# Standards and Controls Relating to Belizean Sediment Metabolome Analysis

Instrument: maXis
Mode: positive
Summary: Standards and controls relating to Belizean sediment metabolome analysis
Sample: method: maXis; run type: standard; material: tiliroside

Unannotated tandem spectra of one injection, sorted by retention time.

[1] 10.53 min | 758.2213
m/z 147.0653 10, 149.0437 23, 167.0542 13, 207.0327 7, 221.0826 14, 225.0416 26, 226.0419 6, 239.0910 17, 240.0938 4, 266.9984 8, 281.0504 22, 282.0534 8, 283.0328 6, 285.0104 12, 299.0613 59, 300.0598 19, 301.0609 6, 326.9648 7, 341.0161 12, 343.0234 4, 344.9751 13, 345.9753 7, 355.0709 21, 356.0711 9, 359.0291 36, 360.0334 9, 361.0242 9, 415.0360 12, 416.0309 8, 429.0903 24, 430.0938 7, 431.0843 6, 503.1081 34, 504.1077 14, 505.1060 11, 758.2230 100.

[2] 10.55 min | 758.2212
m/z 147.0647 16, 149.0439 25, 167.0549 23, 207.0311 9, 221.0854 16, 225.0417 45, 226.0448 6, 239.0929 21, 266.9958 10, 281.0483 28, 282.0532 9, 285.0096 16, 286.0047 5, 299.0598 90, 300.0603 25, 301.0588 9, 326.9642 8, 341.0190 10, 342.0229 6, 344.9736 18, 355.0668 20, 356.0716 5, 357.0707 7, 359.0291 40, 360.0290 16, 361.0237 6, 369.1261 6, 415.0362 14, 416.0345 12, 429.0885 30, 430.0924 10, 431.0837 5, 503.1078 38, 504.1066 13, 505.1066 12, 758.2196 100.

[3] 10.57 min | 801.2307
m/z 147.0661 28, 149.0465 26, 168.0564 23, 184.0727 32, 221.0817 33, 222.0837 21, 225.0434 30, 239.0953 63, 240.0919 22, 266.9993 19, 267.9983 21, 281.0484 34, 283.0476 40, 299.0616 88, 300.0650 58, 301.0520 24, 344.9823 40, 355.0703 59, 356.0695 13, 357.0610 33, 359.0327 54, 360.0227 20, 360.0519 17, 362.0153 12, 373.0824 16, 415.0388 22, 429.0974 40, 429.1435 16, 430.0855 37, 431.0786 22, 462.9536 12, 503.0218 15, 503.1101 100, 504.1064 29, 505.1047 48, 742.1897 15.

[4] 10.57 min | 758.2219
m/z 147.0661 12, 149.0442 39, 167.0570 22, 207.0317 9, 221.0834 10, 225.0422 33, 226.0422 7, 239.0946 32, 240.0936 6, 281.0494 32, 283.0302 6, 285.0101 14, 299.0609 85, 300.0622 25, 301.0596 14, 324.9862 6, 341.0164 18, 342.0181 8, 344.9760 18, 346.9807 6, 355.0648 29, 356.0693 7, 357.0710 7, 359.0261 42, 360.0313 11, 361.0274 9, 400.9817 7, 415.0323 19, 416.0332 9, 429.0895 27, 430.0901 12, 431.0832 7, 503.1069 30, 504.1090 19, 505.1066 14, 758.2198 100.

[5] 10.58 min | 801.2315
m/z 147.0664 9, 149.0181 6, 149.0470 13, 151.0452 7, 167.0514 10, 221.0840 8, 222.0921 10, 225.0406 16, 237.0628 9, 254.9654 6, 265.0190 9, 281.0502 22, 283.0466 13, 285.0114 9, 295.0793 7, 299.0613 100, 300.0641 29, 301.0629 24, 326.9635 13, 341.0139 14, 355.0757 21, 356.0715 21, 357.0652 10, 359.0334 18, 360.0286 7, 415.0377 11, 421.0053 7, 429.0867 25, 430.0883 27, 431.0726 7, 432.0547 6, 503.1057 88, 504.1014 32, 505.1124 28, 741.1844 13, 763.9061 6.

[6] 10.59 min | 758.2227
m/z 147.0642 22, 148.0657 6, 149.0453 35, 167.0527 13, 207.0324 12, 221.0824 18, 225.0427 36, 226.0446 7, 239.0960 34, 266.9967 6, 281.0515 27, 283.0379 7, 285.0076 25, 286.0126 7, 299.0605 100, 300.0628 20, 301.0600 13, 326.9656 11, 341.0173 20, 342.0225 8, 343.0186 6, 344.9771 16, 355.0714 31, 357.0685 7, 359.0267 49, 360.0265 6, 361.0265 7, 415.0356 30, 416.0399 9, 429.0877 23, 430.0882 7, 431.0847 6, 503.1080 39, 504.1114 13, 505.1132 8, 758.2219 67.

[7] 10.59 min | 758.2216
m/z 147.0647 7, 149.0434 17, 150.0443 6, 167.0540 9, 207.0372 6, 221.0846 7, 225.0423 21, 226.0430 4, 239.0953 14, 240.0947 5, 266.9984 4, 281.0524 18, 283.0427 4, 285.0108 8, 299.0601 63, 300.0607 16, 301.0574 8, 341.0195 7, 344.9772 8, 345.9827 5, 355.0693 21, 356.0698 7, 357.0674 4, 359.0282 25, 360.0251 6, 361.0247 4, 415.0360 9, 416.0366 6, 417.0333 4, 429.0908 18, 430.0865 9, 503.1100 30, 504.1087 17, 505.1060 11, 506.1036 5, 758.2216 100.

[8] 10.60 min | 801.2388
m/z 147.0640 24, 149.0452 24, 167.0575 10, 168.0362 12, 216.0022 15, 221.0853 32, 223.0601 15, 225.0379 10, 239.0945 31, 266.9937 17, 281.0502 27, 299.0595 99, 300.0640 62, 301.0589 22, 302.0498 10, 326.9614 30, 343.0014 10, 344.9771 34, 355.0688 30, 356.0663 21, 359.0361 34, 360.0261 20, 361.0137 15, 373.0848 18, 387.9614 12, 402.9716 13, 416.0312 21, 429.0854 65, 430.0864 30, 431.0945 19, 503.1060 100, 504.1062 63, 505.1149 38, 506.1003 21, 725.1649 15, 798.6262 12.

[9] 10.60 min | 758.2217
m/z 147.0651 18, 149.0426 29, 150.0454 7, 167.0535 37, 207.0295 9, 221.0848 13, 223.0659 10, 225.0423 32, 239.0930 41, 240.0955 11, 265.0234 6, 266.9998 7, 281.0523 26, 282.0498 12, 285.0103 17, 286.0111 7, 299.0604 76, 300.0616 23, 301.0588 14, 326.9656 10, 341.0152 15, 344.9757 15, 345.9726 8, 355.0699 31, 356.0737 7, 359.0268 46, 360.0239 17, 361.0225 7, 415.0351 27, 416.0339 11, 429.0919 22, 430.0884 13, 503.1074 36, 504.1055 17, 505.1007 18, 758.2212 100.

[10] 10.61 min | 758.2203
m/z 147.0650 10, 149.0428 23, 150.0437 3, 167.0549 7, 207.0331 4, 221.0797 9, 225.0412 20, 226.0417 4, 239.0931 28, 240.0940 5, 265.0181 3, 266.9962 4, 281.0488 15, 282.0500 5, 283.0294 3, 285.0115 5, 295.1005 3, 299.0620 47, 300.0608 12, 301.0581 8, 341.0199 10, 344.9788 5, 355.0689 21, 356.0688 6, 359.0283 20, 360.0287 6, 415.0313 9, 416.0349 5, 429.0876 20, 430.0869 9, 431.0832 7, 503.1062 30, 504.1055 13, 505.1031 8, 506.1008 5, 758.2209 100.

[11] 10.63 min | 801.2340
m/z 147.0650 16, 149.0449 23, 150.0485 8, 167.0542 13, 223.0623 7, 225.0352 8, 239.0893 13, 241.0960 6, 266.9990 7, 281.0500 20, 282.0487 16, 283.0478 8, 295.1056 11, 299.0614 81, 300.0603 20, 301.0608 11, 341.0126 15, 342.0098 7, 344.9729 8, 345.9732 7, 355.0704 18, 356.0694 17, 359.0299 29, 360.0301 10, 416.0556 8, 419.0029 7, 429.0822 47, 430.0882 26, 431.0807 18, 503.1040 100, 503.1563 7, 504.1073 60, 505.1071 36, 506.1082 18, 741.2320 7, 742.2048 8.

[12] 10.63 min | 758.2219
m/z 147.0646 16, 149.0432 31, 150.0458 5, 167.0557 15, 207.0347 6, 221.0855 9, 225.0425 35, 239.0929 24, 240.0951 8, 281.0508 25, 283.0454 9, 285.0094 9, 286.0128 6, 295.1046 8, 299.0613 73, 300.0596 24, 326.9649 7, 341.0179 18, 342.0184 6, 344.9778 13, 346.9723 6, 355.0685 26, 356.0689 15, 359.0286 41, 360.0301 14, 361.0269 8, 415.0372 27, 416.0373 6, 429.0869 40, 430.0865 9, 431.0904 7, 503.1042 50, 504.1046 19, 505.1035 8, 506.1125 5, 758.2234 100.

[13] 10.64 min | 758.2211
m/z 147.0644 13, 149.0442 44, 150.0449 11, 167.0549 30, 207.0329 8, 221.0839 16, 225.0411 28, 239.0952 36, 240.0940 7, 265.0178 7, 266.9976 10, 281.0514 49, 282.0522 14, 285.0080 20, 299.0601 100, 300.0617 29, 301.0579 16, 326.9621 11, 341.0211 12, 344.9772 17, 345.9778 9, 355.0659 32, 356.0755 8, 359.0279 70, 360.0273 14, 361.0262 14, 415.0358 24, 416.0385 15, 417.0300 9, 429.0910 31, 430.0898 7, 431.0858 8, 503.1052 36, 504.1031 20, 505.1050 9, 758.2213 83.

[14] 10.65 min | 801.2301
m/z 147.0637 13, 149.0470 28, 167.0587 14, 221.0821 13, 225.0408 23, 239.0917 9, 240.0943 17, 241.0870 7, 257.1421 6, 273.0160 6, 281.0503 34, 283.0259 12, 299.0616 100, 300.0611 12, 301.0592 21, 325.0277 6, 344.9869 13, 355.0658 30, 355.0945 13, 356.0682 16, 359.0233 20, 360.0296 10, 374.0919 7, 415.0370 14, 416.0353 7, 429.0870 67, 430.0914 21, 431.0809 18, 432.0896 12, 503.1045 76, 504.1048 71, 505.1019 18, 506.0956 9, 519.1837 8, 702.0233 6, 742.1902 6.

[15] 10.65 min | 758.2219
m/z 147.0661 8, 149.0439 41, 150.0431 6, 167.0555 27, 207.0340 7, 221.0843 13, 225.0417 35, 239.0954 34, 240.0946 10, 266.9961 6, 281.0512 25, 282.0519 9, 285.0099 20, 295.1009 7, 299.0611 87, 300.0615 39, 301.0636 13, 326.9596 7, 341.0194 15, 342.0198 7, 344.9763 19, 355.0722 27, 356.0720 11, 359.0290 49, 360.0285 15, 361.0305 8, 400.9828 7, 415.0389 17, 416.0387 10, 429.0905 26, 430.0877 17, 431.0857 7, 503.1049 33, 504.1091 22, 505.1035 14, 758.2220 100.

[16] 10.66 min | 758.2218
m/z 147.0653 8, 149.0434 15, 167.0540 13, 207.0308 6, 221.0820 6, 225.0433 15, 239.0950 22, 265.0179 3, 281.0507 20, 282.0554 6, 283.0384 4, 285.0064 12, 299.0615 54, 300.0628 19, 301.0604 9, 326.9658 7, 341.0196 8, 342.0160 3, 344.9747 10, 345.9742 4, 355.0705 19, 356.0703 8, 357.0737 5, 359.0297 19, 360.0287 11, 369.1242 3, 415.0371 10, 416.0380 5, 429.0894 24, 430.0905 12, 431.0880 5, 503.1067 36, 504.1069 15, 505.1039 11, 741.2003 4, 758.2226 100.

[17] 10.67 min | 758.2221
m/z 147.0657 4, 149.0434 19, 167.0542 9, 207.0300 6, 221.0826 7, 225.0430 18, 226.0417 10, 239.0917 18, 240.0970 4, 266.9983 5, 281.0505 21, 285.0108 9, 299.0609 58, 300.0593 15, 301.0590 6, 326.9650 6, 341.0158 10, 342.0176 4, 344.9792 7, 355.0695 17, 356.0672 5, 357.0719 4, 359.0292 23, 360.0254 6, 361.0320 4, 415.0349 14, 416.0343 5, 417.0326 4, 429.0876 23, 430.0860 5, 431.0834 4, 503.1060 34, 504.1094 19, 505.1021 10, 506.1062 3, 758.2195 100.

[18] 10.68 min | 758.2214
m/z 147.0635 8, 149.0443 23, 150.0447 5, 167.0532 18, 207.0297 7, 221.0827 10, 223.0642 5, 225.0416 11, 226.0425 7, 239.0945 29, 241.0931 4, 281.0503 25, 282.0518 4, 283.0300 5, 285.0095 13, 299.0613 70, 300.0612 17, 301.0587 5, 341.0153 10, 344.9749 9, 355.0699 19, 356.0711 8, 357.0665 4, 359.0267 26, 360.0290 8, 361.0231 6, 415.0342 13, 416.0311 7, 417.0326 5, 429.0850 16, 430.0920 9, 431.0841 6, 503.1055 42, 504.1105 13, 505.1058 9, 758.2189 100.

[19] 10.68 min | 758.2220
m/z 147.0639 16, 149.0419 21, 167.0552 16, 207.0362 6, 221.0843 13, 225.0414 21, 227.0385 7, 239.0940 22, 240.0938 6, 266.9958 8, 281.0504 17, 282.0527 12, 283.0418 5, 285.0070 9, 299.0607 60, 300.0635 19, 301.0627 7, 326.9655 8, 341.0151 11, 342.0179 6, 344.9747 12, 355.0676 24, 356.0700 8, 359.0276 25, 360.0289 13, 361.0254 8, 415.0361 19, 416.0358 9, 429.0883 23, 430.0919 13, 431.0967 8, 503.1090 37, 504.1102 17, 505.1110 10, 506.1039 9, 758.2222 100.

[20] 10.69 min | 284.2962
m/z 80.9466 6, 152.0738 4, 166.0419 2, 168.0393 5, 176.0536 4, 209.9182 5, 215.2253 3, 233.9014 7, 242.2416 6, 246.9015 5, 249.8509 4, 265.2594 4, 284.2939 100.

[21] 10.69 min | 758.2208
m/z 147.0642 7, 149.0425 19, 167.0539 13, 207.0337 5, 221.0845 14, 225.0429 22, 226.0409 5, 227.0395 6, 239.0944 23, 240.0927 6, 281.0500 24, 283.0365 5, 285.0091 9, 299.0613 68, 300.0603 24, 301.0539 12, 313.1095 5, 326.9630 5, 341.0188 15, 342.0194 4, 344.9756 11, 355.0691 22, 356.0688 9, 357.0666 5, 359.0248 36, 360.0265 12, 361.0260 5, 415.0390 13, 416.0322 7, 418.9914 4, 429.0863 23, 430.0869 11, 503.1067 42, 504.1090 16, 505.1048 12, 758.2224 100.

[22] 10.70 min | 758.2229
m/z 147.0636 11, 149.0435 27, 167.0542 14, 207.0301 12, 221.0837 20, 223.0603 5, 225.0431 23, 227.0403 4, 239.0946 29, 266.9978 8, 281.0503 17, 282.0508 6, 283.0387 5, 285.0124 14, 299.0611 67, 300.0646 17, 301.0552 7, 341.0210 14, 342.0196 6, 343.0013 6, 344.9756 11, 345.9758 5, 355.0685 21, 356.0703 9, 359.0263 33, 360.0301 9, 361.0253 7, 415.0338 14, 416.0370 10, 429.0887 27, 430.0887 6, 431.0857 7, 503.1073 33, 504.1104 16, 505.1088 7, 758.2225 100.

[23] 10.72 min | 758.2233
m/z 147.0651 9, 149.0436 20, 167.0549 19, 207.0325 5, 221.0822 17, 225.0410 33, 226.0414 6, 239.0963 29, 266.9957 6, 281.0531 25, 282.0501 5, 283.0356 6, 285.0111 7, 295.1025 5, 299.0608 89, 300.0606 18, 301.0597 10, 341.0148 18, 342.0150 9, 343.0060 5, 344.9763 16, 345.9790 7, 355.0665 24, 356.0678 9, 359.0285 44, 360.0300 12, 361.0251 7, 415.0367 18, 416.0379 6, 417.0330 7, 429.0894 29, 430.0883 16, 503.1086 42, 504.1091 16, 505.1118 8, 758.2215 100.

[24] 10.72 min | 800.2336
m/z 148.0653 8, 149.0437 17, 165.0776 10, 167.0517 16, 207.0340 10, 221.0787 6, 225.0438 21, 226.0465 6, 239.0914 17, 247.0419 7, 281.0513 16, 282.0544 15, 283.0290 7, 284.0391 6, 284.8232 6, 286.0122 6, 295.1010 6, 299.0614 94, 300.0637 11, 326.9593 6, 355.0706 31, 356.0741 17, 359.0274 23, 417.0483 6, 417.9600 7, 429.0907 59, 430.0918 11, 431.0836 19, 447.1227 7, 503.0681 12, 503.1100 100, 504.1108 41, 505.0964 16, 506.1185 9, 638.1399 7, 741.1944 13.

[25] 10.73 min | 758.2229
m/z 147.0661 12, 149.0436 37, 150.0444 6, 167.0527 22, 207.0303 10, 221.0846 15, 223.0665 6, 225.0428 35, 239.0924 24, 240.0941 10, 267.0039 11, 281.0501 24, 282.0522 10, 285.0093 7, 299.0614 94, 300.0605 20, 301.0594 13, 326.9654 11, 341.0179 18, 344.9805 13, 355.0683 31, 356.0715 13, 357.0615 6, 359.0287 40, 360.0312 15, 361.0287 14, 415.0376 21, 416.0406 9, 417.0365 7, 429.0887 27, 430.0932 13, 503.1063 46, 504.1088 17, 505.1049 13, 506.1078 7, 758.2233 100.

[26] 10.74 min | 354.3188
m/z 80.9429 11, 82.9433 13, 118.0716 17, 125.1351 10, 127.0920 12, 131.0865 8, 147.0851 10, 171.8830 11, 234.0025 8, 252.7958 9, 263.0291 5, 293.8119 6, 297.1183 5, 303.2727 11, 313.2999 36, 315.2931 9, 315.7560 10, 331.3027 60, 332.3115 44, 333.3166 20, 335.3289 9, 349.3111 21, 350.3204 7, 350.9789 10, 354.3170 100.

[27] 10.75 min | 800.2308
m/z 82.9470 6, 147.0704 7, 149.0453 13, 167.0549 21, 207.0295 8, 223.0547 8, 225.0418 16, 226.0433 7, 239.0928 24, 240.0894 7, 267.0033 11, 281.0511 33, 299.0619 50, 300.0636 31, 301.0657 14, 326.9661 10, 342.0163 7, 344.9786 9, 355.0708 21, 356.0700 13, 357.0821 9, 359.0281 34, 360.0225 7, 369.1236 7, 402.9812 10, 415.0380 14, 429.0873 50, 429.1622 6, 430.0819 12, 431.0877 12, 503.1066 100, 504.1066 72, 505.1037 19, 725.1538 9, 741.1978 11, 742.1916 7.

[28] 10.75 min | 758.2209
m/z 147.0653 13, 149.0441 35, 150.0446 5, 167.0538 20, 221.0831 16, 225.0417 34, 226.0457 9, 227.0383 5, 239.0931 35, 250.9645 5, 265.0258 5, 267.0001 8, 281.0507 30, 282.0486 9, 285.0099 13, 295.0978 5, 299.0608 88, 300.0619 16, 301.0600 12, 324.9861 7, 326.9665 11, 341.0143 8, 344.9741 28, 355.0679 21, 359.0275 34, 360.0255 10, 361.0258 12, 415.0377 16, 417.0366 8, 429.0879 25, 430.0922 11, 475.0012 5, 503.1053 42, 504.1074 18, 505.1111 10, 758.2200 100.

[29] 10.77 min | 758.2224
m/z 147.0635 7, 149.0433 23, 167.0548 20, 207.0290 6, 221.0833 15, 222.0845 4, 225.0429 21, 226.0449 6, 239.0941 18, 265.0188 5, 266.9981 7, 281.0509 25, 282.0499 8, 283.0318 6, 285.0081 7, 295.1038 7, 299.0609 74, 300.0611 17, 326.9740 6, 341.0176 14, 344.9725 12, 346.9757 5, 355.0700 23, 356.0681 9, 357.0697 5, 359.0277 36, 360.0292 7, 415.0371 12, 416.0425 6, 429.0897 28, 430.0869 10, 431.0880 7, 503.1073 33, 504.1114 16, 505.1075 9, 758.2239 100.

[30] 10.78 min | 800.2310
m/z 147.0638 12, 148.0707 10, 149.0444 47, 167.0558 13, 207.0327 9, 225.0372 28, 239.0890 21, 241.0904 9, 243.1032 9, 281.0506 37, 282.0511 12, 282.0710 14, 283.0352 9, 284.8159 8, 285.0209 12, 299.0635 100, 300.0619 30, 301.0656 15, 303.0167 8, 341.0214 17, 344.9761 23, 345.9742 14, 355.0663 31, 356.0693 19, 357.0767 11, 359.0190 44, 415.0416 22, 429.0877 59, 430.0914 26, 431.0915 10, 445.1200 10, 503.1039 64, 504.1076 48, 505.1052 25, 506.1118 26, 521.1396 10.

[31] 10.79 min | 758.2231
m/z 147.0641 19, 149.0434 42, 167.0535 20, 168.0588 8, 207.0312 19, 221.0861 21, 225.0424 34, 226.0430 11, 227.0398 9, 239.0940 39, 240.0912 8, 267.0002 8, 281.0520 38, 282.0543 8, 283.0511 11, 285.0055 19, 299.0618 100, 300.0625 33, 301.0575 20, 326.9629 8, 341.0193 16, 342.0109 8, 344.9749 17, 355.0680 45, 356.0711 17, 357.0678 9, 359.0284 70, 360.0292 18, 361.0262 16, 415.0381 36, 429.0879 27, 430.0905 10, 503.1052 50, 504.1087 19, 505.1068 12, 758.2221 99.

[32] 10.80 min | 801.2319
m/z 147.0627 10, 149.0448 12, 167.0448 13, 169.0527 10, 221.0900 17, 225.0399 17, 239.0944 53, 240.0942 12, 253.0828 11, 265.0206 10, 267.9990 10, 281.0518 47, 282.0237 12, 285.0061 11, 295.1128 15, 299.0598 100, 300.0211 9, 300.0641 24, 326.9636 19, 341.0178 11, 355.0689 28, 356.0784 11, 359.0320 22, 360.0241 13, 400.9828 10, 415.0372 11, 416.0331 22, 417.0269 14, 429.0908 73, 430.0890 43, 431.0946 14, 503.1044 100, 504.1068 32, 505.1047 54, 741.1899 12, 742.1985 11.

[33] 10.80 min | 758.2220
m/z 147.0645 11, 149.0424 28, 150.0478 5, 167.0553 17, 207.0299 7, 221.0820 11, 223.0628 5, 225.0440 35, 239.0936 29, 240.0934 7, 281.0515 26, 282.0520 4, 283.0329 5, 285.0055 8, 299.0608 83, 300.0621 31, 301.0627 11, 326.9680 7, 341.0170 7, 344.9748 14, 355.0681 27, 357.0643 6, 359.0292 38, 360.0228 11, 361.0321 8, 415.0386 26, 416.0383 6, 417.0380 12, 429.0885 31, 430.0897 15, 431.0897 6, 503.1084 44, 504.1098 20, 505.1117 8, 506.1082 5, 758.2209 100.

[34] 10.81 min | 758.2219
m/z 147.0650 9, 149.0437 13, 150.0464 4, 167.0541 8, 207.0323 4, 221.0846 3, 225.0428 18, 226.0416 5, 227.0377 5, 239.0927 15, 265.0149 4, 266.9948 5, 281.0515 12, 282.0506 9, 283.0259 6, 284.0299 3, 285.0049 6, 295.1035 5, 299.0611 62, 300.0642 9, 301.0598 8, 326.9680 4, 341.0188 6, 344.9799 6, 355.0666 17, 356.0745 4, 359.0272 20, 360.0228 4, 415.0326 7, 416.0354 5, 429.0897 24, 430.0903 7, 503.1066 45, 504.1098 23, 505.1052 13, 758.2219 100.

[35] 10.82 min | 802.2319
m/z 149.0422 19, 150.0455 7, 167.0555 12, 209.0117 7, 221.0862 18, 226.0441 6, 239.0960 20, 240.0937 10, 265.0124 10, 266.9948 8, 281.0560 20, 282.0453 7, 295.0994 6, 299.0620 88, 300.0629 22, 301.0522 21, 326.7993 6, 341.0194 16, 343.0172 6, 344.9767 12, 355.0701 22, 356.0689 13, 359.0234 24, 360.0276 14, 415.0397 15, 416.0403 7, 429.0876 38, 430.0888 30, 431.0888 18, 503.1069 100, 504.1037 33, 505.1051 30, 506.1095 13, 507.0945 8, 519.1342 6, 725.1667 6.

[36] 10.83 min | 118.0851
m/z 93.9431 9, 94.9421 24, 96.9383 8, 118.0869 100.

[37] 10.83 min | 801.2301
m/z 147.0631 11, 149.0429 13, 167.0561 13, 208.0100 7, 209.0276 7, 221.0669 7, 225.0440 17, 239.0963 17, 267.0074 8, 283.0261 7, 285.0111 7, 286.0112 8, 295.0960 10, 299.0613 65, 300.0606 28, 301.0429 7, 301.0638 12, 326.9708 9, 344.9750 15, 345.9686 7, 355.0686 35, 356.0759 7, 359.0302 29, 360.0226 18, 415.0341 10, 417.0381 7, 418.9998 7, 429.0974 25, 430.0956 12, 431.0917 11, 475.0002 8, 503.1052 100, 504.1065 33, 505.1087 26, 506.1024 11, 675.9786 9.

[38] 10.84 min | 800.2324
m/z 118.0852 5, 129.0912 5, 147.0646 14, 149.0423 17, 167.0532 17, 170.0577 5, 208.0385 5, 221.0816 12, 225.0442 9, 226.0452 6, 239.0950 15, 258.8070 5, 266.0244 6, 267.0011 8, 281.0497 26, 282.0608 11, 283.0493 6, 296.1071 5, 299.0606 100, 300.0595 31, 341.0123 10, 342.9990 6, 344.9781 15, 355.0674 23, 356.0702 13, 359.0381 19, 412.7132 5, 415.0388 9, 429.0857 46, 430.0899 12, 431.0825 6, 474.9978 5, 503.1067 70, 504.1088 46, 505.1075 9, 741.2001 6.

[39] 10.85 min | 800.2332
m/z 149.0426 15, 150.0536 9, 167.0522 19, 221.0870 15, 225.0419 7, 225.0601 10, 239.0942 41, 239.1270 8, 240.1034 12, 281.0510 16, 283.0298 12, 285.0122 7, 295.1096 10, 299.0609 98, 300.0654 46, 301.0607 15, 341.0225 15, 348.9734 8, 355.0675 25, 356.0731 11, 359.0241 47, 360.0275 26, 361.0187 8, 362.0207 8, 371.0910 8, 373.0723 8, 416.0345 10, 417.0362 9, 429.0877 28, 430.0856 11, 431.0780 13, 503.1100 100, 504.1069 24, 505.1082 16, 506.1082 15, 797.5380 11.

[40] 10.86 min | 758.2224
m/z 147.0648 20, 149.0435 31, 167.0533 15, 221.0860 18, 225.0425 32, 226.0420 5, 239.0938 27, 241.0913 7, 267.0002 6, 281.0510 36, 282.0512 9, 283.0343 5, 285.0118 17, 299.0204 5, 299.0609 89, 300.0600 17, 301.0576 8, 326.9632 6, 341.0155 14, 342.0191 5, 344.9777 14, 345.9740 5, 355.0671 27, 356.0693 13, 359.0279 38, 360.0294 13, 415.0353 17, 416.0348 9, 417.0264 7, 429.0882 22, 430.0918 8, 431.0839 10, 503.1078 30, 504.1122 15, 505.1048 12, 758.2202 100.
